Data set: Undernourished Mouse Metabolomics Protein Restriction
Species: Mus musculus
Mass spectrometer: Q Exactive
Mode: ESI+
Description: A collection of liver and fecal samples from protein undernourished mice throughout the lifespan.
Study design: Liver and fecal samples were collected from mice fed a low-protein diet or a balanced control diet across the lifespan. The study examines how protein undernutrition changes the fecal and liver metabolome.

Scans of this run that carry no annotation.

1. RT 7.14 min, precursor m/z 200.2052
(55.936 4.05%), (57.071 8.50%), (70.066 3.84%), (71.051 6.57%), (74.098 9.90%), (88.078 12.94%), (111.096 2.41%), (128.953 5.60%), (130.162 21.95%), (144.141 14.33%), (146.964 4.08%), (200.205 100.00%)

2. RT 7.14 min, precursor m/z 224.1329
(56.944 9.15%), (58.066 12.87%), (60.082 8.24%), (72.938 6.29%), (79.056 18.97%), (91.056 20.01%), (93.072 68.55%), (97.971 11.71%), (113.966 38.01%), (119.052 7.58%), (121.067 27.05%), (131.977 8.27%), (141.961 22.77%), (155.978 7.59%), (159.972 27.03%), (165.058 36.62%), (200.976 6.67%), (224.132 100.00%)

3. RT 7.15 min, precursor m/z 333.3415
(58.066 38.75%), (59.070 3.28%), (91.056 81.30%), (92.059 29.96%), (228.881 2.84%), (240.273 9.78%), (241.277 16.46%), (333.341 100.00%)

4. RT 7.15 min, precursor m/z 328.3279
(55.044 2.59%), (55.056 7.41%), (56.051 12.56%), (57.071 5.06%), (58.030 2.43%), (67.056 10.39%), (68.889 2.33%), (69.071 8.22%), (79.056 4.01%), (81.071 6.98%), (82.067 3.40%), (83.087 3.03%), (93.072 5.43%), (95.087 7.79%), (269.266 3.00%), (280.305 5.84%), (292.306 9.01%), (310.316 100.00%)

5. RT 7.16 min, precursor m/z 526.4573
(57.071 8.17%), (69.071 4.28%), (81.071 12.52%), (85.103 4.12%), (88.041 14.67%), (93.072 5.43%), (95.087 8.58%), (98.986 6.95%), (106.052 4.66%), (107.088 4.58%), (109.103 5.11%), (123.119 3.93%), (149.099 100.00%), (155.013 5.74%), (197.085 27.91%), (341.312 16.93%), (421.279 5.40%), (427.363 12.02%)

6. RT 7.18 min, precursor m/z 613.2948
(95.087 10.12%), (107.088 11.95%), (126.024 72.27%), (133.104 11.91%), (157.104 12.81%), (159.120 13.88%), (185.136 10.51%), (199.153 11.79%), (208.067 13.93%), (209.136 25.17%), (213.168 16.98%), (227.147 14.82%), (319.247 24.12%), (337.258 43.21%), (462.276 100.00%), (480.287 56.15%), (498.298 46.39%), (516.309 18.47%)

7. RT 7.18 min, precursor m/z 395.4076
(57.071 4.26%), (58.066 56.88%), (67.056 2.23%), (81.071 14.47%), (84.082 100.00%), (95.087 4.11%), (123.119 39.18%), (256.268 8.69%), (322.316 6.27%), (378.382 5.23%), (395.407 83.74%)

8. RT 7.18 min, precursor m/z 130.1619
(57.071 9.91%), (70.066 1.66%), (74.025 4.75%), (74.098 10.27%), (78.000 10.49%), (82.867 1.07%), (84.082 1.87%), (86.008 2.63%), (86.098 1.54%), (87.006 46.83%), (88.114 47.31%), (96.011 3.17%), (113.966 10.05%), (130.162 100.00%)

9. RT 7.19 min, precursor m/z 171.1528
(55.056 21.17%), (72.046 100.00%), (83.087 27.61%), (89.073 84.62%), (95.972 2.88%), (100.114 3.82%), (171.153 99.12%)

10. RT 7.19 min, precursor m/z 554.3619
(55.056 4.44%), (57.071 4.47%), (67.056 4.42%), (69.071 10.41%), (83.087 5.22%), (95.087 10.83%), (108.015 4.17%), (123.083 10.53%), (123.119 4.30%), (126.024 45.17%), (135.084 5.11%), (151.078 100.00%), (175.115 10.02%), (189.130 4.74%), (191.110 23.10%), (411.335 5.36%), (429.341 7.17%), (501.600 4.40%)

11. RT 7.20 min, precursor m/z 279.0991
(67.056 2.86%), (81.071 2.41%), (135.837 1.97%), (149.026 36.62%), (171.040 2.18%), (173.055 5.02%), (201.050 24.69%), (219.061 37.74%), (279.099 100.00%)

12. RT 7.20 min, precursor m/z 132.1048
(69.071 5.50%), (79.001 3.09%), (86.098 100.00%), (88.006 40.87%), (89.004 26.71%), (97.011 21.36%), (98.009 9.84%), (115.966 5.93%), (116.974 2.08%), (117.962 4.72%), (132.104 2.60%)

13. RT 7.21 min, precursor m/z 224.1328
(56.944 12.08%), (58.067 14.12%), (60.082 9.80%), (72.938 9.42%), (79.056 21.89%), (91.056 17.22%), (93.072 71.53%), (97.971 11.77%), (113.966 52.44%), (119.051 10.25%), (121.067 25.59%), (131.977 9.54%), (141.961 18.80%), (155.978 9.18%), (159.972 25.44%), (165.058 38.40%), (200.977 7.98%), (224.132 100.00%)

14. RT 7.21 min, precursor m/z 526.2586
(55.056 5.37%), (57.071 9.36%), (69.071 7.48%), (71.087 4.99%), (81.071 12.66%), (85.103 5.51%), (88.041 14.54%), (93.072 6.18%), (95.087 9.31%), (98.986 6.88%), (106.052 7.04%), (126.025 4.89%), (149.099 100.00%), (154.066 4.99%), (165.094 6.53%), (197.085 37.33%), (341.311 22.39%), (427.361 14.37%)

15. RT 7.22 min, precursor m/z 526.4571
(55.056 4.65%), (57.071 10.63%), (67.056 5.44%), (71.087 4.95%), (81.071 9.66%), (88.041 13.51%), (93.071 6.41%), (95.087 9.58%), (106.052 4.65%), (109.103 7.24%), (121.103 4.81%), (126.024 5.85%), (149.099 100.00%), (154.066 4.89%), (155.014 4.49%), (197.085 29.88%), (341.311 19.42%), (427.367 11.51%)

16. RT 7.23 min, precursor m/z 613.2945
(95.087 11.90%), (105.072 11.05%), (119.088 10.52%), (126.024 74.27%), (145.104 9.19%), (159.120 15.99%), (185.136 10.24%), (199.152 11.06%), (208.067 10.31%), (209.137 22.85%), (213.168 10.02%), (227.148 14.22%), (319.249 18.60%), (337.258 33.08%), (462.276 100.00%), (480.287 57.37%), (498.299 38.99%), (516.309 22.95%)

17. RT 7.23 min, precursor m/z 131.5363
(69.071 6.14%), (79.000 4.94%), (86.098 100.00%), (87.006 3.08%), (88.006 70.46%), (97.011 29.96%), (115.966 12.83%), (116.974 4.10%)

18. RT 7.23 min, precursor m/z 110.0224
(68.051 2.50%), (69.046 4.68%), (78.000 24.82%), (87.006 100.00%), (96.011 6.43%)

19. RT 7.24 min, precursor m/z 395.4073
(57.071 5.39%), (58.067 55.47%), (67.055 3.33%), (81.071 16.76%), (84.082 92.97%), (86.998 2.26%), (95.088 4.35%), (103.117 2.20%), (123.119 37.77%), (169.979 2.44%), (256.268 4.66%), (278.742 2.89%), (322.317 6.76%), (378.381 6.27%), (395.407 100.00%)

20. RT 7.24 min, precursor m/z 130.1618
(57.071 9.37%), (59.062 3.17%), (70.067 3.76%), (72.046 4.46%), (72.082 19.56%), (74.025 5.62%), (74.098 11.16%), (78.000 20.86%), (84.082 3.05%), (85.078 7.01%), (86.008 2.38%), (87.006 66.50%), (87.093 3.87%), (88.114 44.97%), (96.011 3.98%), (113.073 5.23%), (113.966 13.16%), (130.162 100.00%)

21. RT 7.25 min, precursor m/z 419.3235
(57.071 46.00%), (71.087 100.00%), (85.103 46.24%), (95.087 6.29%), (127.151 9.46%), (149.026 95.17%), (187.917 7.18%), (243.123 6.96%), (269.080 7.65%), (279.797 6.02%), (344.826 6.99%)

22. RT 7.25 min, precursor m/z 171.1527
(55.056 21.79%), (72.046 100.00%), (83.087 31.79%), (89.073 82.32%), (100.114 3.58%), (113.109 7.07%), (136.866 3.50%), (171.152 91.85%)

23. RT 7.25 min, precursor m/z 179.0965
(68.051 8.31%), (69.046 5.14%), (95.062 34.45%), (95.947 3.38%), (110.073 3.60%), (137.085 100.00%), (161.086 5.37%), (179.097 20.86%)

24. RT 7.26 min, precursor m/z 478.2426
(55.056 16.66%), (57.035 8.33%), (67.056 27.73%), (69.071 20.45%), (79.056 13.55%), (81.071 27.15%), (83.087 10.28%), (95.087 27.42%), (105.072 9.20%), (109.103 11.20%), (149.099 10.99%), (165.094 8.92%), (221.083 7.24%), (228.757 7.08%), (337.280 94.68%), (435.201 40.53%), (461.795 7.65%), (478.243 100.00%)

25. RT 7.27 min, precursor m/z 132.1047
(69.071 4.45%), (79.000 3.11%), (86.098 100.00%), (88.006 53.17%), (89.004 30.47%), (97.012 27.44%), (98.009 12.34%), (115.966 10.57%), (116.974 2.40%), (117.962 4.00%), (132.105 2.73%)

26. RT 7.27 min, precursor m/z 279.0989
(67.056 2.40%), (77.029 2.33%), (81.071 3.01%), (95.087 3.48%), (149.026 46.24%), (173.055 8.97%), (201.050 32.42%), (219.061 47.27%), (279.099 100.00%)

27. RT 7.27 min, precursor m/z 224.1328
(56.944 11.69%), (58.067 16.61%), (60.082 8.22%), (72.939 8.30%), (79.056 23.99%), (91.056 19.26%), (93.072 70.56%), (97.971 12.37%), (113.966 49.02%), (119.052 8.92%), (121.067 26.66%), (131.977 11.99%), (141.961 22.13%), (155.978 7.01%), (159.972 25.95%), (165.058 38.67%), (200.976 8.14%), (224.132 100.00%)

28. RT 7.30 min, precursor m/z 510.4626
(55.056 4.24%), (55.899 2.95%), (69.071 5.40%), (81.072 5.40%), (91.055 3.45%), (95.087 7.51%), (149.099 86.67%), (151.078 16.37%), (175.115 9.01%), (188.123 3.77%), (189.131 100.00%), (191.110 10.36%), (203.147 11.56%), (411.370 30.69%), (429.341 10.50%), (449.770 3.61%), (462.973 3.57%)

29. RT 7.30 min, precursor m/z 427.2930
(67.056 18.30%), (79.056 9.57%), (81.072 17.97%), (83.087 10.16%), (85.030 11.59%), (93.072 9.71%), (95.088 19.78%), (105.072 10.30%), (107.087 12.45%), (109.103 15.75%), (121.104 18.43%), (125.026 16.05%), (149.099 51.86%), (255.216 17.64%), (313.187 10.14%), (327.201 10.68%), (409.281 100.00%), (427.293 38.40%)

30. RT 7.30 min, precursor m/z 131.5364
(69.071 5.28%), (79.000 4.23%), (86.098 100.00%), (88.006 59.13%), (97.011 27.00%), (115.966 8.89%), (116.974 3.27%)

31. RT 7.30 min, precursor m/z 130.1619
(57.071 8.75%), (72.939 2.39%), (74.025 5.55%), (74.098 10.00%), (78.000 17.63%), (84.082 2.20%), (86.008 2.89%), (86.098 2.27%), (87.006 95.75%), (88.114 45.34%), (96.011 6.16%), (113.966 23.28%), (130.162 100.00%)

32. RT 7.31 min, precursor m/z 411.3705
(57.071 3.18%), (69.071 9.17%), (79.056 2.97%), (81.071 4.35%), (83.087 5.27%), (93.072 6.40%), (95.087 5.91%), (113.002 4.09%), (121.103 6.06%), (149.099 100.00%), (161.136 2.90%), (174.107 12.63%), (175.115 25.51%), (188.122 3.53%), (189.131 89.55%), (203.147 10.44%), (219.173 2.62%), (411.370 10.44%)

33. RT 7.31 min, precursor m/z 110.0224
(74.999 2.08%), (78.000 22.77%), (87.006 100.00%), (90.950 2.63%), (96.011 7.64%)

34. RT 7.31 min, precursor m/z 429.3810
(69.071 6.04%), (81.072 5.71%), (83.087 4.28%), (93.072 5.29%), (95.087 5.90%), (105.072 4.38%), (109.103 4.81%), (121.104 7.73%), (123.083 4.08%), (149.099 100.00%), (151.078 26.15%), (174.107 5.99%), (175.115 7.64%), (189.131 54.15%), (191.111 6.43%), (203.147 6.36%), (205.127 5.02%), (411.372 5.79%)

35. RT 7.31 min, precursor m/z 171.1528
(55.056 19.03%), (67.931 2.45%), (72.046 89.50%), (83.087 25.61%), (89.073 92.38%), (131.051 2.85%), (171.153 100.00%)

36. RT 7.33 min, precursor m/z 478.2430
(55.056 14.42%), (57.035 9.91%), (67.056 24.89%), (69.071 16.85%), (79.055 8.85%), (81.072 26.86%), (85.066 8.20%), (93.072 15.75%), (95.087 23.18%), (107.088 9.95%), (109.103 13.09%), (149.099 7.29%), (161.975 8.11%), (165.094 20.45%), (337.280 96.83%), (403.425 7.50%), (435.199 48.75%), (478.242 100.00%)

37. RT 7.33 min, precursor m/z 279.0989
(53.895 2.10%), (57.071 4.24%), (61.911 1.94%), (67.055 2.17%), (70.028 1.78%), (81.071 3.42%), (95.051 3.16%), (119.957 2.06%), (121.031 2.81%), (149.026 39.48%), (169.889 2.34%), (201.051 25.15%), (219.061 34.74%), (241.982 2.55%), (279.098 100.00%)

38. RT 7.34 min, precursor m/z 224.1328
(56.944 9.55%), (58.067 12.16%), (60.082 6.83%), (72.939 7.57%), (79.056 22.40%), (91.056 16.61%), (93.072 74.46%), (97.971 11.75%), (113.966 54.30%), (119.052 8.58%), (121.067 26.07%), (131.977 12.89%), (141.961 23.96%), (155.978 8.37%), (159.972 27.54%), (165.058 39.82%), (200.976 7.35%), (224.132 100.00%)

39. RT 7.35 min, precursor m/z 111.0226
(53.900 3.00%), (70.067 21.83%), (83.062 5.88%), (87.006 9.43%), (88.006 100.00%), (89.004 6.87%), (93.047 4.50%), (96.070 4.49%), (97.012 49.29%)

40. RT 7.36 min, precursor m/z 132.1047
(69.071 6.59%), (79.000 3.66%), (86.098 100.00%), (88.006 42.14%), (89.004 29.86%), (97.011 19.42%), (98.009 11.88%), (115.966 7.60%), (116.974 2.33%), (117.962 3.54%)

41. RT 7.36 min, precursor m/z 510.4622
(69.071 3.88%), (91.056 2.62%), (95.087 5.19%), (109.104 3.16%), (119.088 3.12%), (121.104 3.04%), (123.119 2.55%), (149.099 78.37%), (174.107 3.02%), (175.115 8.64%), (189.131 100.00%), (191.110 3.32%), (203.147 9.64%), (329.292 2.42%), (339.295 2.64%), (370.397 2.38%), (411.370 33.84%), (429.382 5.95%)

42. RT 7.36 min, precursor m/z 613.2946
(81.071 8.90%), (119.088 12.51%), (126.024 64.45%), (133.104 9.74%), (145.104 8.80%), (157.104 11.88%), (159.120 14.87%), (199.152 11.87%), (208.068 10.96%), (209.137 21.12%), (213.168 8.95%), (227.148 16.41%), (319.247 16.65%), (337.259 27.51%), (462.276 100.00%), (480.287 54.83%), (498.298 42.41%), (516.310 20.89%)

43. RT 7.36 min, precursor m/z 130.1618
(57.071 8.59%), (74.025 4.33%), (74.098 8.82%), (78.000 24.35%), (84.082 3.54%), (86.008 3.72%), (86.098 1.93%), (87.006 93.95%), (88.114 47.09%), (96.011 5.63%), (113.966 19.64%), (130.162 100.00%)

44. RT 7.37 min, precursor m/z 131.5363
(69.071 5.80%), (79.000 4.52%), (86.098 100.00%), (87.006 2.99%), (88.006 64.21%), (89.117 2.06%), (97.011 27.20%), (115.966 10.88%), (116.974 2.26%)

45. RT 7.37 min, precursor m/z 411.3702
(55.056 4.25%), (57.071 2.52%), (67.056 3.04%), (69.071 9.92%), (81.071 3.45%), (84.082 7.67%), (93.072 3.92%), (95.087 4.41%), (105.072 3.36%), (121.104 4.73%), (149.099 93.75%), (161.136 2.57%), (174.107 20.37%), (175.115 22.11%), (189.131 100.00%), (201.131 2.71%), (203.148 15.69%), (411.369 25.81%)

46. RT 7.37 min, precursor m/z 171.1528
(55.056 18.70%), (72.046 93.80%), (83.087 31.67%), (89.073 88.57%), (111.083 3.21%), (163.882 2.79%), (171.153 100.00%)

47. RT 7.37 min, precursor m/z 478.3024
(55.056 16.00%), (62.061 47.24%), (67.056 33.86%), (69.071 18.14%), (79.056 10.46%), (81.072 36.57%), (83.087 11.52%), (93.072 11.41%), (95.087 28.54%), (98.986 8.51%), (107.088 7.81%), (109.103 13.62%), (165.094 11.35%), (263.241 6.93%), (306.285 8.36%), (337.280 100.00%), (435.201 19.25%), (460.292 6.75%)

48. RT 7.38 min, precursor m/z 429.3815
(55.056 2.39%), (69.071 4.64%), (79.056 2.32%), (81.071 4.57%), (83.087 3.52%), (91.056 2.76%), (93.072 5.73%), (95.087 3.57%), (97.103 3.91%), (105.072 2.66%), (109.104 3.02%), (121.104 5.65%), (149.099 100.00%), (174.107 6.61%), (175.115 12.42%), (189.131 71.39%), (203.147 9.01%), (411.374 9.57%)

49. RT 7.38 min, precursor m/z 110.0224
(72.939 2.35%), (78.000 18.55%), (87.006 100.00%), (96.011 5.48%)

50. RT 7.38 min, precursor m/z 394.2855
(55.056 11.53%), (67.056 21.46%), (69.071 32.35%), (76.023 10.97%), (79.056 15.99%), (81.072 100.00%), (83.087 10.77%), (93.072 27.37%), (95.087 65.87%), (107.088 34.79%), (109.103 43.70%), (121.104 29.83%), (122.029 52.05%), (123.119 23.57%), (135.120 21.11%), (137.135 15.19%), (149.135 19.19%), (177.168 9.00%)

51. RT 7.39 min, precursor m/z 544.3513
(60.082 15.39%), (67.056 3.19%), (71.074 5.32%), (79.056 2.26%), (81.071 2.51%), (86.098 49.85%), (98.986 2.53%), (104.109 100.00%), (125.002 21.64%), (184.077 79.69%), (268.741 2.10%), (526.338 5.77%), (544.349 27.49%)

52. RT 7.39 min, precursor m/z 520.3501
(60.082 18.38%), (67.056 3.56%), (69.072 2.36%), (71.075 6.04%), (81.071 4.40%), (86.098 56.54%), (95.087 3.15%), (98.986 3.60%), (104.109 100.00%), (125.002 26.71%), (184.077 85.64%), (502.339 6.88%), (520.350 32.47%)

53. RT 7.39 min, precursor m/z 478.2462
(55.056 12.35%), (62.061 41.24%), (67.056 26.76%), (69.071 15.21%), (79.056 8.64%), (81.071 29.61%), (83.087 7.27%), (93.072 12.16%), (95.087 23.74%), (98.986 8.10%), (109.103 11.19%), (165.094 12.17%), (263.242 7.70%), (306.285 9.64%), (337.280 100.00%), (435.198 9.00%), (460.291 9.71%), (478.247 8.95%)

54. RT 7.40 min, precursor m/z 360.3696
(58.067 6.79%), (91.056 11.07%), (117.072 4.19%), (119.088 100.00%), (240.273 5.61%), (360.369 46.39%)

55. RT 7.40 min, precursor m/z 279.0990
(67.056 8.71%), (81.071 8.32%), (82.073 2.09%), (95.087 7.31%), (109.103 2.95%), (121.031 2.73%), (149.026 40.97%), (165.811 2.57%), (173.055 6.62%), (201.050 35.74%), (219.061 46.44%), (279.099 100.00%)

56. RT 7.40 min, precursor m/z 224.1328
(56.944 12.07%), (58.066 16.37%), (60.082 6.96%), (72.939 11.90%), (79.056 24.02%), (91.056 22.02%), (93.072 66.31%), (97.971 15.11%), (113.966 60.01%), (119.052 7.80%), (121.067 21.37%), (131.977 11.00%), (141.961 34.59%), (155.978 8.69%), (159.972 36.82%), (165.058 37.33%), (200.977 9.98%), (224.133 100.00%)

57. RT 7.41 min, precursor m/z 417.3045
(55.056 11.46%), (57.071 10.08%), (60.046 38.65%), (69.071 21.59%), (70.030 11.22%), (71.087 11.96%), (83.087 15.08%), (88.041 11.19%), (106.052 99.66%), (116.036 41.89%), (145.064 100.00%), (163.074 12.10%), (237.226 26.05%), (266.254 17.96%), (284.264 22.68%), (312.259 64.99%), (381.281 19.95%), (399.293 60.25%)

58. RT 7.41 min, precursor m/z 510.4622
(55.056 6.06%), (69.071 4.97%), (79.056 6.26%), (81.071 6.18%), (84.073 5.65%), (95.087 8.84%), (100.116 7.29%), (121.104 5.24%), (149.065 5.19%), (149.099 59.86%), (151.079 6.06%), (165.094 20.06%), (175.115 11.95%), (189.131 100.00%), (203.148 11.10%), (339.295 7.54%), (411.370 35.86%), (429.380 7.98%)

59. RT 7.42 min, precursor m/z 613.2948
(105.072 10.68%), (107.088 13.07%), (119.088 11.60%), (126.024 74.80%), (133.104 10.68%), (145.104 10.86%), (159.120 13.37%), (185.136 11.62%), (199.152 14.48%), (208.068 14.14%), (209.136 23.84%), (227.147 17.40%), (319.248 22.60%), (337.259 36.47%), (462.276 100.00%), (480.286 55.37%), (498.298 42.29%), (516.313 15.50%)

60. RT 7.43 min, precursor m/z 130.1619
(57.071 8.94%), (74.025 2.78%), (74.098 9.55%), (78.000 22.35%), (86.008 2.82%), (87.006 100.00%), (88.114 42.21%), (96.011 4.56%), (113.966 16.39%), (130.162 85.84%)

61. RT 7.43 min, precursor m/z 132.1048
(69.071 6.90%), (79.001 3.64%), (86.098 100.00%), (88.006 56.05%), (89.004 25.37%), (97.012 21.12%), (98.009 12.06%), (115.966 8.81%), (116.974 4.05%), (117.962 5.86%), (132.105 2.08%)

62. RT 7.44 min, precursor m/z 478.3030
(55.056 11.84%), (62.061 37.60%), (67.056 25.02%), (69.071 14.34%), (79.056 5.97%), (81.071 26.93%), (93.072 7.62%), (95.088 17.55%), (107.088 7.52%), (109.103 7.92%), (121.103 6.16%), (165.095 26.44%), (263.243 6.18%), (306.285 8.31%), (337.280 100.00%), (442.351 7.92%), (460.292 8.15%), (460.363 6.40%)

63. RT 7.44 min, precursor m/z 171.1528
(55.056 28.17%), (72.046 100.00%), (79.954 2.67%), (83.087 30.57%), (89.073 94.68%), (100.114 5.11%), (171.153 92.29%)

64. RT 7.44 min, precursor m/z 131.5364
(69.071 8.67%), (79.000 3.73%), (86.098 100.00%), (87.006 3.02%), (88.006 61.91%), (97.011 26.78%), (115.966 9.29%), (116.974 2.85%)

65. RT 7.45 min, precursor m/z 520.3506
(60.082 16.54%), (67.056 2.36%), (71.074 4.37%), (81.071 2.49%), (86.098 50.20%), (95.087 3.19%), (98.986 3.04%), (104.109 100.00%), (125.002 27.64%), (184.077 91.60%), (502.340 8.06%), (520.350 39.77%)

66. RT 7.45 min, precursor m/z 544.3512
(59.075 2.93%), (60.082 15.71%), (71.074 7.64%), (86.098 55.81%), (95.087 4.32%), (104.109 100.00%), (125.003 21.73%), (184.077 93.26%), (287.095 4.47%), (432.874 3.88%), (493.889 3.99%), (526.336 8.18%), (544.351 33.72%)

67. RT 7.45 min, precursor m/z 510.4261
(57.071 6.26%), (69.071 5.96%), (95.087 7.10%), (123.119 4.43%), (149.099 28.69%), (151.078 100.00%), (165.095 12.34%), (175.115 4.78%), (177.094 5.79%), (189.131 31.98%), (191.110 26.56%), (203.146 5.00%), (205.126 11.47%), (303.984 4.01%), (308.915 3.60%), (339.294 4.42%), (411.369 14.72%), (429.342 22.77%)

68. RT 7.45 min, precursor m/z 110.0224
(78.000 19.12%), (87.006 100.00%), (88.006 2.14%), (96.011 6.73%)

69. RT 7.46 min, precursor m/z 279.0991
(57.071 3.09%), (67.056 12.55%), (81.071 9.59%), (91.056 2.94%), (95.087 6.29%), (124.089 2.52%), (149.026 32.74%), (173.055 5.20%), (201.050 31.47%), (219.061 43.82%), (237.887 2.20%), (279.099 100.00%)

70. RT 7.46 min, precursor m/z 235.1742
(57.071 40.41%), (58.067 3.16%), (86.098 100.00%), (123.047 3.05%), (179.110 22.29%), (235.172 68.70%)

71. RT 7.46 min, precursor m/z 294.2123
(57.071 35.13%), (161.099 66.75%), (165.058 20.86%), (175.115 9.25%), (179.110 12.24%), (203.111 35.62%), (221.122 100.00%), (239.295 4.46%), (294.214 5.92%)

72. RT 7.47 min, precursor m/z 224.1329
(56.944 14.53%), (58.067 15.27%), (60.082 7.68%), (72.939 11.02%), (79.056 23.65%), (91.056 19.40%), (93.072 68.85%), (97.971 17.37%), (113.966 66.75%), (119.051 9.46%), (121.067 20.40%), (131.977 13.04%), (141.962 32.13%), (155.978 10.09%), (159.972 38.53%), (165.058 34.84%), (200.977 8.46%), (224.132 100.00%)

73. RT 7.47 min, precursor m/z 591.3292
(96.082 2.15%), (120.083 3.07%), (124.078 9.13%), (138.094 3.20%), (180.106 50.24%), (213.106 2.14%), (213.143 2.08%), (214.151 4.61%), (227.122 2.41%), (242.146 2.18%), (259.149 2.64%), (273.165 15.55%), (299.145 14.42%), (300.148 3.83%), (301.161 100.00%), (303.176 26.39%), (466.242 11.66%), (467.245 9.79%)

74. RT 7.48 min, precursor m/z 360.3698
(58.067 35.82%), (91.056 100.00%), (268.305 22.47%), (360.369 83.30%)
